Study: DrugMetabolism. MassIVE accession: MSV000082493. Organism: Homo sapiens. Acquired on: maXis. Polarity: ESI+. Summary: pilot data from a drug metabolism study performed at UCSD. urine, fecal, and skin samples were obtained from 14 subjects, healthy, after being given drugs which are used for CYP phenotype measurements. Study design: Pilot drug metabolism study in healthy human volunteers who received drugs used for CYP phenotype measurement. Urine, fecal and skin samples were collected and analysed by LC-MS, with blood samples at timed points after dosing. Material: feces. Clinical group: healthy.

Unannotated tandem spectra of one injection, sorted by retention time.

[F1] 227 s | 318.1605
m/z (Th)	RelativeIntensity
139.110	35
149.057	282
150.063	130
163.074	38
180.061	40
180.102	999
181.102	33
206.044	85
207.049	65
217.083	35
224.062	255
225.052	38
242.068	53
243.058	52
244.071	43
265.102	33
273.121	35
286.005	63
296.028	40
297.021	35
309.078	48
316.146	37

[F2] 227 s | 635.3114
m/z (Th)	RelativeIntensity
217.121	53
224.068	74
323.185	59
325.194	55
331.135	212
337.102	102
349.144	184
350.147	89
358.829	80
367.155	226
368.156	116
375.195	64
379.148	76
431.016	70
456.219	182
457.215	83
460.272	59
510.236	154
511.234	89
563.643	64
628.317	95
635.308	999

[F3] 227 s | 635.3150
m/z (Th)	RelativeIntensity
184.990	93
212.016	120
236.064	133
242.066	83
270.910	83
291.117	143
331.132	129
349.145	368
350.143	189
367.152	249
399.066	90
427.710	116
456.221	166
457.226	83
485.215	100
510.220	179
520.088	90
543.969	103
552.509	96
633.203	153
633.329	116
635.309	999

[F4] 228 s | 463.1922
m/z (Th)	RelativeIntensity
163.033	100
180.115	57
185.087	57
199.025	57
238.874	57
240.050	62
242.068	60
268.997	57
280.269	82
295.080	77
302.935	60
318.661	67
339.882	72
347.111	122
389.226	62
399.086	60
425.226	80
437.960	90
441.078	62
460.328	80
461.214	70
463.193	999

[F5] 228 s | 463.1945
m/z (Th)	RelativeIntensity
167.113	36
203.120	38
213.121	43
232.095	46
249.110	40
253.185	36
263.091	40
277.092	36
331.133	55
347.115	103
349.115	46
382.168	58
388.892	36
411.678	51
415.287	44
417.057	36
442.442	52
452.676	47
457.401	41
460.321	58
461.305	40
463.192	999

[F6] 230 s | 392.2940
m/z (Th)	RelativeIntensity
161.122	90
166.123	69
198.023	93
199.145	96
213.117	84
215.184	99
218.161	69
222.989	72
275.161	84
298.186	78
309.260	87
319.243	81
324.105	78
324.860	69
325.219	69
327.267	341
328.273	75
337.254	155
341.214	84
355.263	410
356.270	191
373.274	999

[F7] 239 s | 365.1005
m/z (Th)	RelativeIntensity
103.020	24
117.066	17
149.015	26
149.060	24
239.091	22
241.145	25
242.969	18
261.072	24
301.151	22
309.257	19
317.172	23
321.134	25
322.046	32
325.086	23
341.123	24
345.197	23
350.048	34
359.256	22
363.183	67
363.224	24
363.265	47
365.102	999

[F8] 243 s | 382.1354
m/z (Th)	RelativeIntensity
135.026	74
156.071	99
193.146	99
259.102	277
295.074	125
333.195	91
338.079	86
342.140	95
343.062	104
343.095	104
349.992	86
357.070	108
369.001	69
372.089	95
382.136	999

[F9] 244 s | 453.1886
m/z (Th)	RelativeIntensity
121.018	74
149.053	100
149.088	77
196.999	90
208.107	77
289.103	71
290.115	90
296.275	90
317.071	77
329.259	103
333.178	74
359.215	103
362.302	74
390.667	80
390.978	84
414.262	67
419.313	67
433.052	106
435.323	84
450.200	84
451.108	71
453.189	999

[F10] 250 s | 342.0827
m/z (Th)	RelativeIntensity
105.030	744
106.032	41
149.058	999
150.062	122
163.074	76
182.973	37
194.969	50
196.953	32
200.983	36
212.987	45
220.991	52
238.998	143
257.011	27
263.018	37
265.015	203
266.020	32
281.030	56
283.027	763
284.030	84
285.028	71
340.112	70
342.082	206

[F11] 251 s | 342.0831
m/z (Th)	RelativeIntensity
105.030	676
106.032	57
149.059	999
150.062	64
163.072	35
182.973	57
194.975	45
200.983	45
212.982	47
220.990	44
238.999	172
240.001	36
257.011	27
265.014	198
267.016	41
281.027	31
283.027	830
284.029	119
285.025	79
317.015	26
340.115	67
342.083	132

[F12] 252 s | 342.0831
m/z (Th)	RelativeIntensity
105.031	709
106.032	48
149.058	624
150.062	94
163.073	262
182.974	51
196.953	74
200.983	55
226.982	47
238.999	154
265.015	89
267.005	64
267.049	37
281.032	105
282.025	34
283.028	999
284.030	141
285.030	61
339.111	33
340.113	168
340.255	79
342.086	211

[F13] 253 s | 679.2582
m/z (Th)	RelativeIntensity
133.084	22
179.120	22
334.098	22
337.106	313
338.108	116
339.108	23
358.240	31
363.122	57
363.774	24
365.138	999
366.138	196
481.120	23
609.916	33
677.490	22

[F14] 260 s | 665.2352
m/z (Th)	RelativeIntensity
134.972	86
215.003	60
247.150	63
261.115	81
330.966	63
337.103	999
337.246	63
338.105	81
340.012	60
351.067	191
351.121	926
352.130	361
365.145	73
383.861	84
459.249	81
459.305	65
466.372	78
475.166	86
522.350	63
545.175	65
612.245	84
663.400	92

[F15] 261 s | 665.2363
m/z (Th)	RelativeIntensity
99.076	21
279.082	25
287.165	24
337.105	502
338.108	144
351.120	999
351.822	26
352.123	186
353.131	44
371.226	26
389.154	21
424.270	24
439.092	24
486.344	30
620.572	26
628.150	33
660.080	23
663.434	53

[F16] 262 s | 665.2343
m/z (Th)	RelativeIntensity
168.102	57
240.983	95
317.196	57
325.153	60
335.134	80
336.093	57
337.104	989
338.108	507
351.085	85
351.122	999
352.129	140
353.043	60
363.301	72
379.299	62
489.237	65
533.714	60
540.161	75
579.978	72
588.594	97
612.040	62
662.433	72
663.430	222

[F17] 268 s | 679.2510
m/z (Th)	RelativeIntensity
337.105	999
338.108	254
339.110	35
365.135	594
366.139	140
676.399	29
676.902	22

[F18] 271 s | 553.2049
m/z (Th)	RelativeIntensity
149.059	14
163.074	17
212.135	17
274.888	16
333.096	22
388.302	24
407.135	13
420.175	17
431.165	19
478.551	15
479.296	17
525.506	14
530.284	16
547.297	18
550.566	13
550.640	23
550.841	18
551.315	104
551.576	45
551.629	19
551.667	32
553.206	999

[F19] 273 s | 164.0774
m/z (Th)	RelativeIntensity
105.030	999
106.034	64
164.077	485

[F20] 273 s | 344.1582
m/z (Th)	RelativeIntensity
105.030	117
163.074	999
164.077	103

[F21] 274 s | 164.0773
m/z (Th)	RelativeIntensity
105.030	999
106.034	100
164.076	503

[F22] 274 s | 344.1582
m/z (Th)	RelativeIntensity
105.030	125
163.074	999
164.077	108

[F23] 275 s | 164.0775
m/z (Th)	RelativeIntensity
105.030	999
106.034	74
164.078	335

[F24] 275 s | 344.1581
m/z (Th)	RelativeIntensity
105.030	128
163.074	999
164.077	117

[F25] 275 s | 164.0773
m/z (Th)	RelativeIntensity
105.031	999
106.033	127
164.077	337

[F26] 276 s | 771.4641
m/z (Th)	RelativeIntensity
89.054	27
127.147	17
133.084	46
166.092	18
177.114	46
210.118	14
221.134	26
243.152	21
247.206	17
265.160	14
291.236	28
292.237	10
311.203	10
365.136	38
427.107	39
428.107	14
433.055	17
760.456	11
768.457	33
768.978	125
769.482	98
771.460	999

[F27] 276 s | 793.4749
m/z (Th)	RelativeIntensity
89.054	64
133.083	41
163.074	14
166.087	15
175.094	17
177.110	42
188.108	16
199.124	13
221.136	18
265.167	31
289.196	13
331.130	17
365.140	33
617.362	17
750.415	16
760.431	15
782.484	13
782.984	19
790.461	71
790.997	120
791.499	97
793.473	999

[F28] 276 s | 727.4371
m/z (Th)	RelativeIntensity
87.040	12
89.055	34
133.084	40
155.097	10
165.091	9
166.088	10
177.111	60
199.125	15
210.119	11
221.137	33
243.149	8
247.206	24
265.166	12
291.231	29
292.234	9
716.439	8
716.944	12
724.423	19
724.955	132
725.261	10
725.456	112
727.435	999

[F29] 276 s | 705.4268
m/z (Th)	RelativeIntensity
365.137	999
366.140	194
705.421	118

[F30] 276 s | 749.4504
m/z (Th)	RelativeIntensity
89.056	30
133.084	43
155.101	10
165.091	11
166.089	18
177.114	29
199.128	10
221.138	13
232.130	11
243.164	13
291.232	22
311.207	11
335.257	16
407.205	10
699.381	9
707.305	12
716.433	9
738.462	18
746.434	34
746.968	130
747.469	133
749.448	999

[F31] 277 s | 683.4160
m/z (Th)	RelativeIntensity
89.056	33
133.084	78
155.097	14
165.088	13
177.112	36
199.126	24
210.114	20
221.143	18
243.153	14
247.206	23
265.162	18
291.232	41
337.104	42
338.105	37
365.136	159
366.140	134
367.140	26
672.922	16
680.397	19
680.930	83
681.433	60
683.409	999

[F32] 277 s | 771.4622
m/z (Th)	RelativeIntensity
87.040	16
89.054	41
133.088	24
155.097	21
166.092	25
177.114	34
221.136	39
243.148	14
280.281	15
291.233	50
365.145	27
397.244	16
407.202	21
428.112	16
451.239	15
466.278	14
738.952	14
760.979	17
768.452	39
768.986	192
769.481	162
771.460	999

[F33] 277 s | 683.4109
m/z (Th)	RelativeIntensity
89.055	25
133.084	48
155.100	11
166.085	9
177.111	29
199.127	23
209.119	9
221.137	25
243.153	17
265.165	19
291.232	18
337.106	29
338.107	25
365.135	78
366.139	69
367.143	15
672.415	13
672.920	13
680.397	18
680.931	99
681.434	90
683.409	999

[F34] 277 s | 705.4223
m/z (Th)	RelativeIntensity
133.083	55
177.111	23
221.139	20
291.233	19
365.136	941
366.141	140
702.941	77
703.443	63
705.421	999

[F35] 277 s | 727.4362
m/z (Th)	RelativeIntensity
89.055	30
133.084	42
165.088	11
166.088	10
177.111	23
188.101	31
199.128	13
221.137	24
232.131	17
243.154	10
247.202	15
291.228	22
309.195	16
567.287	10
716.448	17
716.948	16
724.422	35
724.843	10
724.954	109
725.032	10
725.459	101
727.435	999

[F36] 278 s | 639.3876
m/z (Th)	RelativeIntensity
85.097	11
89.056	22
102.065	8
121.061	15
133.084	47
155.100	9
165.090	20
175.095	9
177.111	46
199.124	18
221.138	25
243.152	14
247.206	16
291.230	16
339.159	16
495.258	8
628.389	15
628.894	15
636.369	21
636.908	77
637.405	50
639.382	999

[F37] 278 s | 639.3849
m/z (Th)	RelativeIntensity
89.055	26
133.084	34
144.075	8
155.099	8
165.090	8
166.088	8
177.112	33
199.126	12
221.138	20
232.128	8
243.150	24
247.206	8
265.165	7
291.233	10
339.160	10
628.390	16
628.897	13
629.389	11
636.374	20
636.902	74
637.405	64
639.383	999

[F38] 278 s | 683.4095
m/z (Th)	RelativeIntensity
89.056	33
133.084	40
146.094	10
147.086	13
165.088	16
166.091	13
177.111	22
188.102	12
232.125	12
247.204	19
291.231	11
336.264	10
337.105	33
338.104	16
365.139	29
366.139	48
367.141	13
672.923	17
680.404	12
680.926	82
681.431	50
683.408	999

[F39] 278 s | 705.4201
m/z (Th)	RelativeIntensity
89.055	20
102.065	14
133.083	29
155.094	20
166.086	15
177.114	31
178.115	10
210.119	17
243.118	11
247.206	14
265.172	12
283.173	12
291.231	39
309.190	10
331.168	10
365.137	149
366.141	38
595.324	10
702.418	26
702.942	48
703.437	57
705.421	999

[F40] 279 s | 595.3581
m/z (Th)	RelativeIntensity
85.097	10
89.054	11
102.064	8
121.061	7
133.084	38
144.074	7
155.098	7
165.089	12
166.088	17
177.112	31
178.114	7
221.134	8
243.152	8
247.206	11
291.230	21
521.790	8
584.364	15
584.868	16
592.347	19
592.878	34
593.376	33
595.355	999

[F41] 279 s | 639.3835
m/z (Th)	RelativeIntensity
89.056	16
121.059	8
133.083	38
177.109	23
188.103	18
199.124	15
210.119	8
221.139	18
247.206	10
254.148	8
339.162	12
342.200	8
363.184	8
407.200	13
495.259	8
628.397	10
628.892	15
636.375	32
636.902	56
637.340	8
637.401	67
639.383	999

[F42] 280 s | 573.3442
m/z (Th)	RelativeIntensity
85.097	8
89.056	11
121.062	10
133.083	47
155.099	8
165.091	23
166.091	8
177.110	35
188.101	8
199.125	12
221.137	15
291.234	17
407.206	8
451.242	10
562.354	18
562.851	12
570.332	35
570.673	20
570.867	50
571.002	27
571.369	43
573.343	999

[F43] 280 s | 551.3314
m/z (Th)	RelativeIntensity
85.097	17
89.056	30
121.062	7
133.083	53
155.096	12
165.088	11
166.087	7
177.112	45
199.090	7
199.127	21
221.137	12
243.147	8
247.205	18
291.233	17
365.130	7
477.275	7
540.344	15
548.322	31
548.817	21
548.855	20
549.345	23
551.331	999

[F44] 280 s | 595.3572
m/z (Th)	RelativeIntensity
87.041	13
113.056	7
121.062	8
133.084	38
144.076	15
155.097	15
166.092	14
168.107	10
177.112	21
188.104	18
221.137	22
247.208	17
254.145	16
291.231	18
397.248	9
419.211	8
499.272	9
585.371	11
592.345	23
592.876	38
593.376	53
595.357	999

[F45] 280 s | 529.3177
m/z (Th)	RelativeIntensity
89.055	31
121.059	11
133.082	39
134.088	19
144.074	12
155.098	9
165.087	19
177.113	24
199.125	19
221.132	12
247.202	14
292.240	10
309.190	11
363.179	9
518.827	13
526.304	27
526.347	10
526.660	23
526.823	24
526.979	19
527.314	20
529.318	999

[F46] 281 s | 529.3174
m/z (Th)	RelativeIntensity
89.056	13
121.064	10
133.085	50
134.089	10
155.097	15
165.091	13
177.112	40
183.177	19
199.125	16
210.119	9
221.142	17
232.133	9
247.213	10
254.142	12
289.202	9
518.322	14
526.306	32
526.635	25
526.826	40
526.982	22
527.331	40
529.318	999

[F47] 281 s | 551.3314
m/z (Th)	RelativeIntensity
89.057	27
102.068	16
133.084	30
146.094	12
165.087	15
166.083	14
177.108	27
199.127	13
210.115	22
221.133	20
247.204	15
258.168	12
291.231	28
363.170	13
477.769	11
540.346	22
540.844	16
548.321	25
548.829	27
548.872	14
549.358	30
551.330	999

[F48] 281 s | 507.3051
m/z (Th)	RelativeIntensity
89.054	23
131.065	13
133.083	39
134.106	12
147.079	14
165.088	12
175.103	14
177.110	44
195.057	14
199.122	21
209.119	19
221.137	16
339.287	38
342.185	13
433.248	21
458.157	14
460.166	14
504.300	32
504.798	39
505.309	19
505.497	13
507.305	999

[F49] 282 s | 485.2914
m/z (Th)	RelativeIntensity
85.098	16
89.056	96
118.003	20
127.151	19
163.074	17
165.098	53
177.109	67
211.109	18
228.098	24
263.162	18
277.095	22
341.303	52
365.152	27
387.047	17
419.172	36
443.201	27
466.178	20
474.294	31
482.293	35
482.781	45
483.285	19
485.292	999

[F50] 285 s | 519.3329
m/z (Th)	RelativeIntensity
89.056	45
133.081	35
166.093	21
177.112	28
184.073	20
508.845	21
516.319	25
517.372	999
519.334	945

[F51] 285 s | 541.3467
m/z (Th)	RelativeIntensity
89.055	51
102.066	13
121.060	14
133.082	48
169.200	13
177.112	32
199.127	17
218.108	14
221.136	50
232.130	14
350.674	16
505.038	15
530.858	14
531.983	19
533.063	14
538.299	14
538.340	26
538.873	57
539.261	33
539.342	28
539.418	55
541.346	999

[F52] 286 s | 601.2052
m/z (Th)	RelativeIntensity
143.106	23
153.126	39
167.140	29
171.136	29
181.158	20
199.169	25
213.184	45
241.213	21
247.242	104
265.253	279
266.257	42
283.263	999
284.266	211
381.096	31
601.204	475

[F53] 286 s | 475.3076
m/z (Th)	RelativeIntensity
133.082	24
155.098	19
177.109	18
373.206	22
472.300	39
472.802	19
473.346	911
475.308	999

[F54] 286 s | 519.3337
m/z (Th)	RelativeIntensity
89.058	33
133.081	31
166.092	45
516.337	29
516.818	30
517.371	831
519.332	999

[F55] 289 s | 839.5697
m/z (Th)	RelativeIntensity
835.621	10
836.626	9
837.554	8
839.570	999

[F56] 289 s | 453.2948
m/z (Th)	RelativeIntensity
80.050	7
85.098	20
87.041	9
89.056	25
122.062	5
124.079	15
133.083	17
155.097	15
164.102	14
177.118	9
199.125	8
210.128	8
219.119	11
243.155	9
265.165	6
351.700	9
362.221	7
442.311	12
450.268	6
450.782	14
451.272	9
453.293	999

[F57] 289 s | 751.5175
m/z (Th)	RelativeIntensity
748.574	5
751.517	999

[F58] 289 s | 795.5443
m/z (Th)	RelativeIntensity
791.588	12
795.544	999

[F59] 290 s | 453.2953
m/z (Th)	RelativeIntensity
80.049	7
89.055	44
111.066	7
132.072	11
133.084	80
144.078	10
155.101	15
173.092	7
177.110	33
188.103	12
232.129	8
287.183	7
327.243	6
359.202	7
397.206	8
428.482	7
442.298	7
450.293	11
450.784	15
451.283	18
451.747	7
453.294	999

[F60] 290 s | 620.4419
m/z (Th)	RelativeIntensity
243.941	17
245.937	16
289.945	19
309.954	18
331.953	25
351.956	19
393.971	26
413.978	21
415.975	18
455.987	53
475.995	25
477.989	66
540.005	152
541.003	21
558.014	60
617.424	22
620.442	999
